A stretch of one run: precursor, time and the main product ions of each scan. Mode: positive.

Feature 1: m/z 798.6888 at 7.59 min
mzs = [118.895, 127.108, 139.099, 143.015, 180.946, 195.779, 282.229, 284.289, 285.145, 329.210, 375.196, 459.267, 545.369, 583.261];
intensities = [20, 25, 24, 100, 21, 21, 27, 29, 22, 21, 25, 23, 20, 40];

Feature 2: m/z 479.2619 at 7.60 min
mzs = [105.072, 197.090, 232.188, 251.044, 252.047, 307.103, 308.111, 363.170, 364.176, 365.167, 440.102, 476.527, 477.366, 479.267];
intensities = [4, 4, 4, 16, 13, 5, 5, 5, 7, 4, 3, 5, 4, 100];

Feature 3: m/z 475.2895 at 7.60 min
mzs = [123.116, 147.115, 233.031, 251.046, 252.054, 289.093, 307.108, 308.111, 345.158, 363.170, 364.174, 365.178, 401.223, 402.237];
intensities = [4, 5, 4, 100, 18, 7, 56, 10, 4, 50, 5, 5, 10, 4];

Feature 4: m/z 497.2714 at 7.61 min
mzs = [111.118, 215.137, 247.240, 259.192, 262.220, 285.270, 344.092, 386.162, 388.281, 441.214, 442.218, 456.912, 495.359, 497.275];
intensities = [12, 12, 13, 12, 12, 12, 13, 13, 13, 55, 19, 14, 14, 100];

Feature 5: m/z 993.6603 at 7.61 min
mzs = [143.017, 251.047, 307.109, 329.215, 363.169, 364.173, 419.231, 475.291, 479.266, 480.267, 519.257, 537.393, 538.398, 539.395];
intensities = [22, 11, 21, 11, 62, 17, 33, 12, 50, 19, 10, 100, 34, 25];

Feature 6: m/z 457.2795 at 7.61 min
mzs = [95.081, 121.098, 131.088, 177.043, 205.120, 213.087, 237.219, 271.115, 289.097, 290.110, 345.157, 346.162, 401.222, 402.224];
intensities = [14, 16, 22, 15, 18, 15, 14, 16, 42, 24, 44, 27, 100, 15];

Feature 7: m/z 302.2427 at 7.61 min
mzs = [105.067, 174.089, 188.105, 198.117, 202.116, 212.230, 230.155, 242.155, 246.175, 272.199, 283.297, 286.214, 287.223, 288.226];
intensities = [7, 9, 7, 11, 9, 10, 18, 7, 8, 31, 7, 100, 43, 16];

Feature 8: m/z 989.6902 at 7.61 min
mzs = [143.015, 161.027, 251.046, 307.109, 308.113, 329.215, 363.170, 364.174, 419.231, 420.233, 475.297, 479.265, 537.392, 538.389];
intensities = [28, 9, 14, 51, 6, 21, 100, 26, 63, 17, 26, 20, 30, 9];

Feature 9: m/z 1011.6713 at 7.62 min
mzs = [79.905, 143.016, 479.260, 497.281, 498.281, 499.269, 519.257, 536.278, 537.392, 537.735, 538.397, 539.391, 540.398, 836.476];
intensities = [2, 2, 3, 18, 3, 2, 2, 2, 100, 2, 43, 12, 4, 2];

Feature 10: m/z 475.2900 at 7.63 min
mzs = [86.104, 116.973, 123.121, 147.120, 153.066, 175.015, 251.046, 252.049, 307.108, 308.111, 309.110, 363.172, 364.171, 473.352];
intensities = [3, 3, 3, 5, 3, 3, 100, 19, 60, 10, 5, 23, 15, 3];

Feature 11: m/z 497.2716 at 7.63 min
mzs = [95.083, 137.131, 147.035, 166.166, 169.106, 177.166, 222.100, 273.187, 333.250, 377.319, 421.182, 441.216, 442.215, 495.270];
intensities = [28, 34, 32, 27, 24, 27, 26, 26, 30, 24, 35, 100, 45, 57];

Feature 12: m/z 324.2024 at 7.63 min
mzs = [94.063, 96.122, 105.070, 114.007, 120.052, 130.999, 135.083, 156.970, 180.951, 188.928, 208.107, 209.086, 212.082, 222.982];
intensities = [47, 54, 100, 48, 51, 59, 47, 53, 98, 50, 49, 47, 84, 47];

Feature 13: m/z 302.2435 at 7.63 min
mzs = [91.054, 144.053, 160.090, 210.134, 212.236, 228.115, 230.144, 256.202, 272.199, 282.155, 285.233, 286.217, 287.218, 302.244];
intensities = [21, 21, 23, 24, 54, 21, 22, 20, 22, 22, 26, 96, 41, 100];

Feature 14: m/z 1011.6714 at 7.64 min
mzs = [143.015, 161.021, 329.210, 363.168, 441.209, 442.201, 446.337, 495.260, 497.270, 519.262, 537.394, 538.397, 539.391, 540.395];
intensities = [4, 3, 3, 4, 4, 3, 3, 3, 19, 3, 100, 34, 19, 5];

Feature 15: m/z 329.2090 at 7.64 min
mzs = [67.010, 118.924, 130.995, 144.934, 150.910, 151.001, 159.127, 162.936, 164.934, 165.026, 180.946, 185.114, 187.023, 204.955];
intensities = [53, 60, 46, 52, 45, 46, 58, 46, 47, 55, 100, 47, 46, 46];

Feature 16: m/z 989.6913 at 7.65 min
mzs = [143.016, 161.023, 251.045, 307.108, 308.115, 329.210, 330.214, 363.171, 364.173, 365.173, 419.232, 420.234, 475.297, 476.292];
intensities = [33, 6, 10, 34, 5, 16, 4, 100, 26, 7, 40, 16, 23, 6];

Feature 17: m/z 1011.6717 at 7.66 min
mzs = [179.109, 277.116, 330.222, 369.215, 370.206, 441.212, 495.265, 497.280, 498.284, 537.192, 537.392, 538.398, 539.392, 540.400];
intensities = [3, 3, 3, 3, 3, 3, 8, 8, 4, 4, 100, 39, 18, 6];

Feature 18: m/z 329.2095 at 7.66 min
mzs = [45.997, 124.072, 134.940, 140.999, 142.992, 152.071, 156.171, 164.929, 182.939, 194.925, 208.972, 225.964, 232.983, 252.134];
intensities = [56, 48, 100, 45, 40, 46, 39, 42, 62, 45, 40, 40, 45, 53];

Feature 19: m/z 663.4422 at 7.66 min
mzs = [219.176, 327.078, 328.088, 346.155, 439.198, 440.199, 495.263, 496.269, 497.269, 551.329, 552.332, 607.385, 608.394, 609.417];
intensities = [16, 32, 21, 16, 21, 35, 40, 59, 16, 100, 31, 48, 37, 15];

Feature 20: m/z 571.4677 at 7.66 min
mzs = [82.871, 98.101, 119.084, 133.099, 143.016, 144.929, 155.066, 160.123, 163.068, 203.093, 203.169, 273.184, 569.392, 569.480];
intensities = [36, 32, 34, 41, 100, 33, 35, 33, 36, 34, 33, 32, 55, 55];

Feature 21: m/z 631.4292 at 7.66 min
mzs = [183.113, 251.113, 267.995, 287.061, 305.115, 341.998, 343.022, 378.205, 520.263, 591.459, 628.399, 629.549, 629.632, 631.435];
intensities = [32, 30, 29, 33, 29, 31, 30, 31, 32, 40, 32, 31, 29, 100];

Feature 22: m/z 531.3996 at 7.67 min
mzs = [104.999, 109.101, 115.018, 131.088, 135.120, 143.014, 161.024, 194.156, 251.041, 363.171, 364.201, 419.250, 529.405, 529.487];
intensities = [48, 24, 20, 14, 21, 70, 23, 15, 23, 32, 15, 15, 100, 16];

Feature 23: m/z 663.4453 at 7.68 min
mzs = [147.127, 289.097, 383.137, 384.143, 439.201, 440.199, 495.265, 496.261, 551.325, 552.329, 607.392, 608.394, 661.493, 663.440];
intensities = [12, 13, 29, 16, 32, 14, 70, 25, 100, 40, 56, 23, 18, 42];

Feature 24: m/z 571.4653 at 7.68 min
mzs = [49.019, 66.021, 110.103, 133.030, 142.084, 143.014, 144.020, 149.133, 157.103, 177.161, 197.143, 254.182, 569.400, 571.468];
intensities = [43, 41, 33, 38, 30, 100, 42, 35, 36, 33, 40, 29, 35, 50];

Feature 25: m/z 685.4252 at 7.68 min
mzs = [108.084, 121.095, 206.088, 207.063, 209.079, 213.145, 214.152, 225.028, 342.993, 496.251, 537.410, 565.266, 683.448, 685.430];
intensities = [19, 16, 21, 19, 17, 16, 16, 17, 17, 20, 21, 17, 49, 100];

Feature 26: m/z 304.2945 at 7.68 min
mzs = [91.058, 115.953, 159.969, 180.021, 180.949, 196.108, 198.089, 212.233, 213.107, 221.116, 246.124, 246.186, 261.080, 304.296];
intensities = [42, 35, 32, 31, 36, 32, 52, 100, 35, 31, 37, 35, 31, 77];

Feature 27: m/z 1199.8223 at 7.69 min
mzs = [219.163, 235.915, 299.027, 436.764, 537.391, 538.395, 539.399, 540.401, 685.434, 686.435, 687.255, 687.448, 732.423, 733.425];
intensities = [3, 3, 3, 3, 100, 29, 9, 4, 18, 8, 3, 7, 6, 4];

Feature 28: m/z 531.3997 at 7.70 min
mzs = [104.999, 106.997, 115.019, 116.030, 143.015, 144.021, 148.114, 172.119, 213.125, 307.112, 386.167, 405.237, 511.534, 529.399];
intensities = [100, 18, 35, 15, 59, 23, 16, 16, 17, 20, 15, 16, 14, 48];

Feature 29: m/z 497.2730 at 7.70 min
mzs = [95.083, 121.102, 135.117, 147.117, 165.169, 167.011, 297.195, 299.681, 301.144, 354.186, 369.194, 425.318, 441.214, 495.424];
intensities = [48, 53, 100, 48, 56, 54, 53, 47, 51, 50, 48, 50, 93, 55];

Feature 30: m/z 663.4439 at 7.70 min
mzs = [311.302, 327.077, 345.166, 346.158, 439.205, 440.204, 495.266, 496.262, 551.328, 552.330, 607.385, 608.396, 609.395, 661.465];
intensities = [16, 23, 54, 20, 44, 16, 100, 33, 97, 26, 55, 66, 33, 19];

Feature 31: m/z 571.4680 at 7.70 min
mzs = [63.046, 89.006, 105.003, 115.019, 117.066, 136.117, 143.018, 144.021, 161.023, 177.167, 223.145, 369.221, 454.469, 568.367];
intensities = [32, 34, 32, 42, 32, 34, 100, 38, 31, 34, 34, 30, 32, 42];

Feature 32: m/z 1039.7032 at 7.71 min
mzs = [143.017, 145.011, 229.156, 329.207, 330.213, 370.216, 375.246, 523.369, 525.307, 525.429, 526.433, 537.392, 538.398, 539.383];
intensities = [29, 23, 14, 18, 14, 19, 15, 14, 38, 16, 14, 100, 62, 21];

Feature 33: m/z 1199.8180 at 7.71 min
mzs = [219.102, 236.949, 329.111, 372.341, 416.177, 537.393, 538.397, 539.395, 540.391, 541.491, 685.435, 686.439, 687.427, 731.412];
intensities = [3, 3, 3, 3, 3, 100, 36, 14, 6, 3, 16, 9, 5, 3];

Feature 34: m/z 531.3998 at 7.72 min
mzs = [89.005, 96.097, 105.001, 105.076, 115.021, 129.038, 143.015, 160.017, 161.027, 307.106, 363.172, 529.372, 529.404, 529.440];
intensities = [16, 13, 96, 14, 52, 14, 100, 14, 31, 14, 24, 14, 18, 44];

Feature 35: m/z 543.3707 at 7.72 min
mzs = [162.932, 180.946, 182.935, 187.148, 220.983, 222.973, 328.659, 333.163, 403.134, 500.306, 539.383, 540.387, 541.433, 541.843];
intensities = [37, 58, 38, 38, 40, 38, 41, 36, 42, 40, 43, 100, 38, 38];

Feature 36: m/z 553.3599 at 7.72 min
mzs = [107.087, 109.100, 145.096, 201.177, 203.147, 212.118, 380.947, 443.273, 479.482, 536.514, 550.614, 551.309, 551.352, 551.611];
intensities = [47, 52, 55, 49, 57, 51, 56, 51, 48, 47, 71, 49, 58, 100];

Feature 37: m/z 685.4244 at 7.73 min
mzs = [95.081, 137.031, 171.110, 206.179, 287.119, 294.118, 341.020, 440.261, 493.526, 501.308, 537.375, 613.431, 683.432, 685.433];
intensities = [17, 17, 18, 23, 17, 19, 17, 19, 17, 20, 17, 19, 24, 100];

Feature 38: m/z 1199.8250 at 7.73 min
mzs = [205.123, 219.179, 259.178, 350.115, 537.394, 538.396, 539.393, 540.399, 564.222, 579.326, 685.433, 686.427, 687.443, 921.576];
intensities = [3, 3, 3, 3, 100, 40, 12, 5, 4, 3, 22, 9, 3, 3];

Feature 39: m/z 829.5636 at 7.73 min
mzs = [132.038, 143.018, 145.017, 151.106, 179.042, 243.134, 301.085, 334.168, 367.296, 387.317, 522.704, 755.486, 756.495, 757.515];
intensities = [36, 48, 44, 36, 40, 41, 37, 50, 37, 37, 37, 100, 49, 42];

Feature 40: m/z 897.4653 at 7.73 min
mzs = [107.050, 161.056, 163.109, 219.174, 321.218, 357.339, 537.400, 563.229, 564.240, 619.282, 675.345, 676.354, 846.076, 895.652];
intensities = [56, 17, 52, 16, 16, 16, 51, 100, 25, 38, 30, 19, 16, 20];

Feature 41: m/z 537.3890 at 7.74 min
mzs = [216.995, 219.170, 283.219, 296.071, 369.206, 370.207, 371.206, 395.377, 400.467, 490.281, 497.269, 497.275, 532.242, 537.394];
intensities = [1, 1, 1, 1, 4, 1, 1, 1, 1, 1, 1, 1, 1, 100];

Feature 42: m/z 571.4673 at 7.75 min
mzs = [95.083, 115.018, 143.017, 157.099, 204.073, 219.169, 220.173, 249.127, 307.199, 308.207, 329.316, 363.262, 568.576, 569.431];
intensities = [33, 36, 47, 38, 34, 60, 33, 32, 84, 43, 34, 90, 34, 100];

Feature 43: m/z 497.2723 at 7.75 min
mzs = [119.082, 135.116, 137.134, 148.116, 165.151, 175.159, 190.158, 227.174, 246.189, 361.289, 392.903, 442.217, 443.260, 495.408];
intensities = [95, 91, 100, 84, 89, 93, 84, 82, 82, 84, 82, 96, 100, 82];

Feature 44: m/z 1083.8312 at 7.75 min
mzs = [177.161, 220.179, 251.142, 329.334, 349.697, 363.268, 364.273, 365.271, 514.377, 537.394, 538.410, 569.433, 570.431, 571.441];
intensities = [5, 5, 7, 5, 6, 29, 9, 6, 5, 11, 7, 100, 37, 15];

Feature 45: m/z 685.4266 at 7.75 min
mzs = [173.074, 173.110, 181.048, 199.054, 249.090, 284.168, 311.275, 422.256, 537.406, 538.396, 564.329, 608.663, 683.422, 685.431];
intensities = [55, 33, 28, 26, 30, 27, 31, 30, 62, 48, 28, 34, 36, 100];

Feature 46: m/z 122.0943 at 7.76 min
mzs = [106.058, 106.071, 107.045, 107.071, 119.075];
intensities = [38, 40, 38, 100, 45];

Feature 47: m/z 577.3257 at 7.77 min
mzs = [91.058, 100.025, 188.949, 240.959, 242.955, 345.157, 347.176, 361.141, 409.146, 445.196, 445.228, 487.777, 537.289, 577.332];
intensities = [22, 20, 30, 100, 30, 19, 31, 22, 41, 20, 21, 24, 22, 23];

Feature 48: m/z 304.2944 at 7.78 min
mzs = [90.910, 91.051, 101.907, 121.102, 157.080, 160.113, 164.995, 172.114, 210.085, 212.236, 219.076, 246.130, 286.212, 302.251];
intensities = [25, 26, 33, 24, 29, 26, 25, 30, 27, 100, 28, 26, 32, 37];

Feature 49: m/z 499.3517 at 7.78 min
mzs = [111.116, 149.127, 159.140, 171.009, 193.984, 217.188, 249.260, 255.196, 273.257, 384.132, 397.372, 403.964, 419.138, 497.382];
intensities = [61, 67, 69, 61, 73, 75, 59, 61, 76, 57, 64, 59, 87, 100];

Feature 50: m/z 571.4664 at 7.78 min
mzs = [116.015, 143.012, 147.119, 242.989, 291.113, 299.055, 312.084, 361.140, 417.196, 431.139, 445.204, 488.207, 530.334, 543.266];
intensities = [100, 39, 33, 28, 41, 31, 32, 29, 35, 28, 67, 26, 28, 48];

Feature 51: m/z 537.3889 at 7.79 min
mzs = [146.103, 285.815, 369.206, 370.205, 494.141, 530.529, 537.393];
intensities = [1, 1, 3, 1, 1, 1, 100];

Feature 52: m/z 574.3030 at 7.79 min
mzs = [116.016, 144.020, 147.115, 203.103, 242.983, 305.083, 347.169, 361.140, 368.145, 375.083, 409.143, 445.195, 537.309, 543.257];
intensities = [100, 44, 44, 49, 60, 34, 36, 33, 47, 45, 49, 77, 46, 68];

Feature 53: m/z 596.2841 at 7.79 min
mzs = [153.129, 167.044, 167.145, 213.160, 227.120, 376.103, 409.375, 441.051, 441.216, 497.278, 498.276, 575.396, 593.497, 593.987];
intensities = [58, 56, 55, 67, 52, 50, 55, 52, 56, 100, 50, 50, 73, 53];

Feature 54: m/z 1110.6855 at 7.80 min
mzs = [347.175, 403.241, 497.277, 537.391, 538.402, 596.293, 597.293, 598.292];
intensities = [2, 2, 6, 10, 5, 100, 44, 14];

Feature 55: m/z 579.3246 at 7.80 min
mzs = [106.992, 137.143, 161.147, 240.958, 241.962, 242.956, 409.139, 411.143, 537.309, 538.307, 539.298, 577.030, 577.334, 579.332];
intensities = [11, 11, 12, 56, 16, 26, 35, 16, 100, 22, 14, 12, 22, 13];

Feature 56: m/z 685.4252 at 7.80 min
mzs = [170.102, 174.104, 211.151, 213.174, 271.250, 285.193, 300.057, 349.326, 498.296, 533.678, 537.400, 629.373, 683.436, 685.427];
intensities = [15, 15, 16, 13, 13, 15, 15, 15, 14, 19, 29, 14, 26, 100];

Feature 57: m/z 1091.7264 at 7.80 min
mzs = [170.935, 240.960, 242.954, 297.017, 311.023, 409.148, 410.145, 411.140, 537.394, 538.394, 577.333, 578.336, 579.327, 580.330];
intensities = [6, 10, 10, 5, 6, 29, 7, 16, 14, 7, 100, 39, 33, 24];

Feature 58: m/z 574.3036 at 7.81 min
mzs = [100.025, 116.016, 143.015, 147.120, 148.117, 240.962, 291.107, 292.116, 347.175, 361.142, 389.124, 409.146, 445.196, 537.316];
intensities = [29, 100, 32, 35, 26, 55, 35, 28, 26, 39, 43, 35, 50, 51];

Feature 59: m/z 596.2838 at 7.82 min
mzs = [101.059, 167.096, 185.974, 213.119, 244.123, 250.984, 300.095, 402.122, 425.346, 485.081, 537.316, 593.392, 594.481, 596.291];
intensities = [12, 12, 10, 11, 11, 15, 12, 11, 11, 12, 12, 17, 11, 100];

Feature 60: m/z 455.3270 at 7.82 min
mzs = [109.106, 139.113, 147.127, 165.161, 195.095, 227.922, 246.105, 251.151, 285.243, 301.883, 315.299, 366.377, 406.039, 455.332];
intensities = [18, 20, 24, 18, 20, 17, 17, 20, 21, 25, 17, 17, 24, 100];

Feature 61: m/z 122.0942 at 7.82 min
mzs = [106.064, 107.066, 108.076];
intensities = [100, 40, 33];

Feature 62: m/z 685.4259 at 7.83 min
mzs = [125.125, 171.100, 173.078, 226.033, 239.093, 301.960, 357.057, 477.005, 481.266, 505.371, 572.334, 683.423, 683.435, 685.427];
intensities = [17, 15, 17, 15, 15, 18, 15, 15, 16, 15, 15, 23, 21, 100];

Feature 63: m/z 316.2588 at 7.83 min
mzs = [59.906, 105.047, 135.076, 137.129, 154.015, 155.061, 168.083, 233.035, 246.080, 260.056, 273.059, 300.228, 301.113, 316.260];
intensities = [24, 24, 24, 26, 36, 32, 48, 23, 23, 66, 25, 37, 25, 100];

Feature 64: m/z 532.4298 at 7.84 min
mzs = [73.973, 82.043, 104.998, 115.021, 118.018, 143.014, 144.960, 161.027, 183.032, 217.101, 251.041, 296.071, 445.324, 529.382];
intensities = [15, 15, 25, 18, 17, 100, 25, 20, 17, 16, 26, 15, 15, 15];

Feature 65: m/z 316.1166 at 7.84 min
mzs = [105.061, 123.083, 141.020, 143.016, 154.020, 154.069, 156.014, 215.052, 216.983, 221.101, 260.060, 300.084, 301.240, 316.119];
intensities = [33, 35, 36, 33, 47, 37, 34, 33, 53, 33, 100, 42, 63, 53];

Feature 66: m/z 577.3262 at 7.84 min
mzs = [95.081, 116.015, 133.090, 139.077, 170.936, 207.969, 224.944, 240.962, 242.958, 248.154, 371.254, 536.251, 561.345, 574.359];
intensities = [45, 49, 48, 50, 53, 42, 46, 54, 100, 43, 49, 48, 43, 45];

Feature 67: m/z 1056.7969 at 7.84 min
mzs = [537.393, 538.397, 539.395, 540.396, 541.392];
intensities = [100, 96, 45, 15, 4];

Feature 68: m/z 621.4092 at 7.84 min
mzs = [142.124, 168.935, 186.941, 213.066, 240.960, 242.958, 332.139, 394.400, 410.140, 537.379, 578.319, 579.332, 618.415, 621.418];
intensities = [16, 28, 15, 17, 35, 30, 17, 17, 17, 21, 21, 20, 15, 100];

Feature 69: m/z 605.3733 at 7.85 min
mzs = [175.130, 208.202, 267.155, 267.177, 329.085, 331.135, 369.213, 479.277, 531.661, 537.393, 538.401, 539.390, 587.615, 603.401];
intensities = [41, 28, 37, 26, 37, 27, 24, 30, 28, 100, 88, 28, 28, 42];

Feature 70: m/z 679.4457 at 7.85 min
mzs = [136.110, 148.109, 149.043, 227.075, 227.201, 359.049, 359.121, 405.147, 445.341, 483.378, 537.393, 676.947, 677.446, 677.479];
intensities = [35, 36, 30, 32, 38, 33, 35, 35, 35, 37, 38, 31, 59, 100];

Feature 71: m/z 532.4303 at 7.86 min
mzs = [94.069, 105.000, 115.019, 119.014, 123.074, 126.131, 143.016, 145.011, 148.116, 163.015, 181.986, 197.115, 203.186, 215.187];
intensities = [11, 18, 17, 10, 10, 11, 100, 12, 12, 11, 12, 10, 10, 11];

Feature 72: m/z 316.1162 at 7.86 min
mzs = [107.049, 107.076, 117.959, 119.082, 127.883, 154.015, 180.949, 217.029, 235.008, 260.059, 261.061, 262.053, 300.235, 302.086];
intensities = [62, 39, 40, 39, 41, 42, 42, 100, 46, 50, 52, 72, 65, 40];

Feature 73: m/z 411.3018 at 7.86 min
mzs = [107.087, 108.045, 121.101, 135.074, 178.162, 179.109, 190.016, 234.160, 256.205, 269.156, 325.208, 340.234, 353.168, 358.401];
intensities = [85, 77, 73, 68, 68, 100, 70, 77, 72, 70, 73, 77, 72, 68];

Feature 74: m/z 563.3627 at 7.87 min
mzs = [163.149, 318.175, 353.160, 391.221, 393.038, 458.300, 488.320, 506.329, 519.406, 525.429, 545.328, 561.463, 561.503, 563.365];
intensities = [34, 29, 27, 28, 30, 33, 27, 27, 27, 33, 27, 32, 29, 100];

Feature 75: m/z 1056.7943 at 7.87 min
mzs = [537.393, 538.396, 539.395, 540.395, 541.400];
intensities = [89, 100, 40, 13, 3];

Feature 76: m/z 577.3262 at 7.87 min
mzs = [114.092, 168.939, 186.946, 188.944, 198.933, 222.946, 240.959, 242.954, 301.189, 409.147, 410.147, 411.138, 562.521, 577.329];
intensities = [24, 31, 23, 42, 24, 35, 100, 72, 24, 32, 44, 34, 24, 44];

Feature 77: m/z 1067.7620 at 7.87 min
mzs = [143.015, 313.184, 427.772, 502.516, 525.315, 537.394, 538.391, 539.386, 543.693, 553.307, 553.369, 554.315, 554.367, 555.375];
intensities = [49, 49, 26, 24, 26, 100, 55, 51, 25, 30, 73, 39, 43, 45];

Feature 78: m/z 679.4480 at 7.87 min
mzs = [227.177, 235.060, 379.228, 453.167, 455.194, 495.274, 511.266, 537.390, 537.425, 540.466, 550.327, 677.428, 677.446, 679.458];
intensities = [21, 20, 20, 19, 28, 35, 36, 23, 25, 21, 24, 40, 19, 100];

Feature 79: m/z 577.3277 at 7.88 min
mzs = [143.016, 168.937, 170.936, 186.951, 222.949, 224.945, 240.958, 241.961, 242.956, 269.237, 409.147, 410.147, 537.317, 575.369];
intensities = [14, 36, 13, 14, 12, 13, 85, 11, 100, 10, 15, 12, 13, 20];

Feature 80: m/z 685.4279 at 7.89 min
mzs = [131.070, 141.068, 171.097, 184.065, 330.191, 371.174, 371.354, 475.181, 539.376, 604.384, 672.980, 683.449, 683.748, 685.433];
intensities = [16, 15, 21, 15, 12, 15, 14, 13, 14, 15, 13, 29, 13, 100];

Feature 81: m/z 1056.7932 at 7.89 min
mzs = [537.393, 538.397, 539.395, 540.394, 541.397, 543.368];
intensities = [89, 100, 50, 13, 4, 2];

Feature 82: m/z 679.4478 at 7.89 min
mzs = [137.094, 399.119, 419.211, 455.202, 511.266, 513.252, 533.315, 545.374, 567.333, 591.714, 623.391, 676.435, 677.440, 679.449];
intensities = [25, 41, 26, 58, 36, 24, 25, 25, 30, 31, 34, 26, 30, 100];

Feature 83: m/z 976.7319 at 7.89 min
mzs = [121.088, 143.016, 177.069, 259.243, 316.252, 347.182, 537.397, 538.400, 662.432, 957.722, 958.712, 958.753, 959.760, 976.739];
intensities = [27, 85, 32, 31, 42, 36, 35, 36, 27, 48, 34, 35, 27, 100];

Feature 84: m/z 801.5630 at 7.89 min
mzs = [180.947, 220.987, 234.955, 329.104, 376.182, 403.147, 537.392, 543.374, 543.882, 544.875, 545.375, 679.328, 749.361, 751.360];
intensities = [57, 34, 51, 42, 46, 41, 41, 100, 83, 37, 44, 37, 53, 34];

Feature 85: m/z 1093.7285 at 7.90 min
mzs = [69.039, 236.110, 240.956, 242.957, 409.143, 411.142, 488.859, 537.398, 538.403, 577.333, 578.337, 579.331, 580.332, 581.316];
intensities = [11, 12, 38, 13, 34, 58, 11, 22, 24, 100, 65, 75, 30, 13];

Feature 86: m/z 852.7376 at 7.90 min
mzs = [111.118, 123.114, 143.015, 145.008, 161.027, 223.125, 259.038, 305.074, 329.215, 335.150, 339.280, 367.284, 511.232, 537.378];
intensities = [30, 31, 100, 28, 42, 29, 31, 32, 61, 29, 30, 29, 28, 54];

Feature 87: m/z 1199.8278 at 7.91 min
mzs = [537.392, 537.492, 538.397, 539.398, 540.396, 609.395, 685.435, 686.431, 687.441];
intensities = [100, 2, 51, 15, 4, 2, 21, 8, 3];

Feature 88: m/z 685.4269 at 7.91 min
mzs = [136.119, 171.058, 199.149, 219.214, 266.917, 323.222, 410.229, 414.396, 537.387, 572.434, 574.288, 682.502, 683.447, 685.429];
intensities = [16, 15, 18, 13, 13, 13, 14, 13, 33, 14, 13, 18, 24, 100];

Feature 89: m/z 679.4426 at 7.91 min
mzs = [251.054, 346.170, 399.137, 495.266, 496.258, 511.258, 512.213, 512.344, 526.986, 537.396, 561.769, 567.325, 568.330, 677.463];
intensities = [50, 52, 52, 61, 63, 82, 50, 57, 52, 50, 54, 64, 70, 100];

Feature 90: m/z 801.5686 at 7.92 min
mzs = [162.929, 233.016, 460.265, 511.159, 537.390, 543.370, 543.880, 544.367, 545.357, 677.334, 749.359, 751.345, 751.351, 798.587];
intensities = [40, 40, 58, 48, 77, 88, 45, 40, 42, 86, 100, 68, 61, 39];

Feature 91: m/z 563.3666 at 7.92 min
mzs = [100.049, 101.061, 123.085, 133.099, 148.111, 221.149, 501.704, 521.376, 547.333, 560.576, 561.359, 561.493, 561.543, 563.374];
intensities = [22, 19, 20, 20, 22, 19, 22, 22, 18, 25, 34, 33, 20, 100];

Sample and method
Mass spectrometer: maXis
Run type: standard
Dose: 10 µM
Extract: methanol
Data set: NIH Pharmacologically Active Library
MassIVE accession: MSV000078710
